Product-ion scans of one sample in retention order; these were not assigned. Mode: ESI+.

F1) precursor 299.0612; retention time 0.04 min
m/z 73.047 intensidad 134
m/z 91.058 intensidad 261
m/z 93.054 intensidad 60
m/z 227.040 intensidad 103
m/z 268.996 intensidad 364
m/z 283.049 intensidad 127
m/z 285.028 intensidad 999
m/z 299.060 intensidad 108

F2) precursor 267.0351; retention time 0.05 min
m/z 73.047 intensidad 553
m/z 91.058 intensidad 999
m/z 97.006 intensidad 69
m/z 108.023 intensidad 74
m/z 222.806 intensidad 110
m/z 222.825 intensidad 98
m/z 225.041 intensidad 97
m/z 227.023 intensidad 106
m/z 229.002 intensidad 256
m/z 252.984 intensidad 188
m/z 265.019 intensidad 108
m/z 267.032 intensidad 90

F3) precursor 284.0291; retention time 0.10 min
m/z 73.047 intensidad 328
m/z 91.058 intensidad 398
m/z 207.110 intensidad 176
m/z 222.960 intensidad 248
m/z 222.981 intensidad 236
m/z 269.978 intensidad 999
m/z 270.001 intensidad 594

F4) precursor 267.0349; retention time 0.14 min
m/z 73.047 intensidad 575
m/z 91.058 intensidad 999
m/z 146.019 intensidad 70
m/z 220.123 intensidad 100
m/z 220.142 intensidad 131
m/z 221.795 intensidad 103
m/z 225.042 intensidad 78
m/z 227.021 intensidad 115
m/z 229.002 intensidad 233
m/z 247.011 intensidad 116
m/z 252.983 intensidad 155
m/z 265.021 intensidad 164

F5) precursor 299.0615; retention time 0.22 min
m/z 73.047 intensidad 166
m/z 91.058 intensidad 228
m/z 102.109 intensidad 72
m/z 123.080 intensidad 67
m/z 268.996 intensidad 342
m/z 283.054 intensidad 110
m/z 285.028 intensidad 999
m/z 299.062 intensidad 526

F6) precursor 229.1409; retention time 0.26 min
m/z 55.055 intensidad 76
m/z 67.063 intensidad 61
m/z 71.086 intensidad 69
m/z 76.983 intensidad 54
m/z 84.960 intensidad 80
m/z 96.853 intensidad 50
m/z 109.101 intensidad 50
m/z 115.964 intensidad 184
m/z 131.001 intensidad 96
m/z 133.975 intensidad 72
m/z 149.012 intensidad 295
m/z 167.023 intensidad 57
m/z 172.953 intensidad 59
m/z 202.068 intensidad 57
m/z 212.065 intensidad 58
m/z 221.939 intensidad 145
m/z 229.141 intensidad 999

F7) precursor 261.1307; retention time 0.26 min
m/z 77.086 intensidad 55
m/z 126.092 intensidad 53
m/z 222.972 intensidad 129
m/z 261.130 intensidad 999

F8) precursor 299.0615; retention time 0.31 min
m/z 73.047 intensidad 106
m/z 74.097 intensidad 89
m/z 91.058 intensidad 127
m/z 208.913 intensidad 81
m/z 216.231 intensidad 80
m/z 222.984 intensidad 160
m/z 268.998 intensidad 105
m/z 281.051 intensidad 93
m/z 283.027 intensidad 146
m/z 285.028 intensidad 598
m/z 299.063 intensidad 999

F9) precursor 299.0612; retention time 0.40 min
m/z 73.047 intensidad 66
m/z 91.057 intensidad 125
m/z 120.062 intensidad 60
m/z 222.977 intensidad 126
m/z 268.998 intensidad 65
m/z 283.030 intensidad 206
m/z 285.027 intensidad 334
m/z 299.061 intensidad 999

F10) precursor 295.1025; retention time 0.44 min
m/z 73.047 intensidad 132
m/z 91.058 intensidad 245
m/z 225.043 intensidad 108
m/z 265.020 intensidad 40
m/z 266.999 intensidad 327
m/z 281.050 intensidad 157
m/z 283.030 intensidad 999

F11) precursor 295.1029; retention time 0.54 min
m/z 73.047 intensidad 184
m/z 91.058 intensidad 294
m/z 225.042 intensidad 137
m/z 265.021 intensidad 47
m/z 266.998 intensidad 346
m/z 281.050 intensidad 185
m/z 283.030 intensidad 999

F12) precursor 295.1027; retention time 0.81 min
m/z 73.047 intensidad 168
m/z 91.058 intensidad 253
m/z 225.043 intensidad 118
m/z 265.020 intensidad 51
m/z 266.999 intensidad 346
m/z 281.051 intensidad 146
m/z 283.030 intensidad 999

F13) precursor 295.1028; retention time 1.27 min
m/z 73.047 intensidad 209
m/z 91.058 intensidad 285
m/z 225.043 intensidad 139
m/z 265.019 intensidad 57
m/z 266.999 intensidad 372
m/z 281.051 intensidad 190
m/z 283.030 intensidad 999

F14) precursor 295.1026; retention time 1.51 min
m/z 73.047 intensidad 163
m/z 91.058 intensidad 275
m/z 222.986 intensidad 41
m/z 225.043 intensidad 128
m/z 265.019 intensidad 51
m/z 266.999 intensidad 375
m/z 281.050 intensidad 194
m/z 283.030 intensidad 999

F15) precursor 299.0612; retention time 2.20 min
m/z 73.047 intensidad 86
m/z 91.058 intensidad 97
m/z 191.068 intensidad 56
m/z 202.839 intensidad 52
m/z 221.166 intensidad 62
m/z 221.192 intensidad 85
m/z 268.997 intensidad 122
m/z 281.050 intensidad 60
m/z 283.029 intensidad 124
m/z 285.029 intensidad 295
m/z 299.061 intensidad 999

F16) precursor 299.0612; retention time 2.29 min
m/z 91.058 intensidad 107
m/z 221.157 intensidad 84
m/z 221.188 intensidad 105
m/z 268.999 intensidad 154
m/z 283.028 intensidad 91
m/z 285.029 intensidad 362
m/z 299.061 intensidad 999

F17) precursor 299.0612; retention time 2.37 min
m/z 91.057 intensidad 97
m/z 182.787 intensidad 73
m/z 221.177 intensidad 170
m/z 221.208 intensidad 58
m/z 268.997 intensidad 135
m/z 281.050 intensidad 92
m/z 283.025 intensidad 115
m/z 285.026 intensidad 389
m/z 299.062 intensidad 999

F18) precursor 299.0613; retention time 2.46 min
m/z 74.936 intensidad 49
m/z 91.058 intensidad 117
m/z 93.950 intensidad 51
m/z 115.006 intensidad 47
m/z 221.174 intensidad 101
m/z 222.993 intensidad 67
m/z 268.998 intensidad 113
m/z 283.030 intensidad 186
m/z 285.027 intensidad 295
m/z 299.061 intensidad 999

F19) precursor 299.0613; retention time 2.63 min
m/z 73.047 intensidad 111
m/z 91.058 intensidad 96
m/z 147.963 intensidad 68
m/z 187.176 intensidad 79
m/z 221.175 intensidad 249
m/z 227.039 intensidad 72
m/z 268.996 intensidad 139
m/z 283.030 intensidad 227
m/z 285.028 intensidad 360
m/z 299.061 intensidad 999

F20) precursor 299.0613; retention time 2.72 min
m/z 64.911 intensidad 66
m/z 73.047 intensidad 87
m/z 79.873 intensidad 64
m/z 91.057 intensidad 149
m/z 93.862 intensidad 76
m/z 111.889 intensidad 70
m/z 221.178 intensidad 260
m/z 224.864 intensidad 86
m/z 283.029 intensidad 200
m/z 285.028 intensidad 436
m/z 299.062 intensidad 999

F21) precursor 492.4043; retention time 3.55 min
m/z 57.071 intensidad 139
m/z 74.097 intensidad 999
m/z 109.905 intensidad 59
m/z 186.001 intensidad 55
m/z 219.032 intensidad 97
m/z 219.066 intensidad 210
m/z 219.100 intensidad 54

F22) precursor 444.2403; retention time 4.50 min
m/z 65.849 intensidad 70
m/z 68.653 intensidad 48
m/z 68.924 intensidad 54
m/z 74.097 intensidad 999
m/z 103.236 intensidad 50
m/z 103.420 intensidad 60
m/z 108.818 intensidad 63
m/z 110.654 intensidad 52
m/z 137.400 intensidad 54
m/z 188.656 intensidad 63
m/z 219.403 intensidad 202
m/z 219.430 intensidad 102
m/z 303.326 intensidad 98

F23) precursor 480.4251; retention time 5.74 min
m/z 57.070 intensidad 100
m/z 74.097 intensidad 999
m/z 285.095 intensidad 44

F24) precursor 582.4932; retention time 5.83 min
m/z 57.070 intensidad 110
m/z 74.097 intensidad 999
m/z 218.873 intensidad 102

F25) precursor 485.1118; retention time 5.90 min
m/z 53.900 intensidad 48
m/z 70.072 intensidad 36
m/z 93.080 intensidad 45
m/z 151.015 intensidad 46
m/z 218.823 intensidad 116
m/z 218.851 intensidad 128
m/z 303.332 intensidad 66
m/z 355.238 intensidad 44
m/z 485.112 intensidad 999

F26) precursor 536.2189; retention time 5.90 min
m/z 57.071 intensidad 110
m/z 74.097 intensidad 999
m/z 223.051 intensidad 171
m/z 269.117 intensidad 59

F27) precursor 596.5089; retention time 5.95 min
m/z 57.071 intensidad 102
m/z 57.915 intensidad 53
m/z 66.960 intensidad 52
m/z 74.097 intensidad 999
m/z 91.058 intensidad 61
m/z 197.134 intensidad 59
m/z 223.057 intensidad 115
m/z 240.808 intensidad 64

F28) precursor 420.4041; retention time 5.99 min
m/z 57.071 intensidad 137
m/z 71.086 intensidad 85
m/z 74.097 intensidad 999
m/z 147.970 intensidad 47
m/z 149.023 intensidad 78
m/z 212.240 intensidad 57
m/z 220.212 intensidad 253

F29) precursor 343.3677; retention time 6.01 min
m/z 57.070 intensidad 170
m/z 57.952 intensidad 55
m/z 74.097 intensidad 999
m/z 240.232 intensidad 171

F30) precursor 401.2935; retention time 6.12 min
m/z 63.198 intensidad 56
m/z 66.102 intensidad 55
m/z 74.097 intensidad 999
m/z 90.192 intensidad 64
m/z 101.478 intensidad 67
m/z 183.162 intensidad 135
m/z 223.047 intensidad 131
m/z 249.529 intensidad 65

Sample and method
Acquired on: Q Exactive HF
Run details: run type: blank
Data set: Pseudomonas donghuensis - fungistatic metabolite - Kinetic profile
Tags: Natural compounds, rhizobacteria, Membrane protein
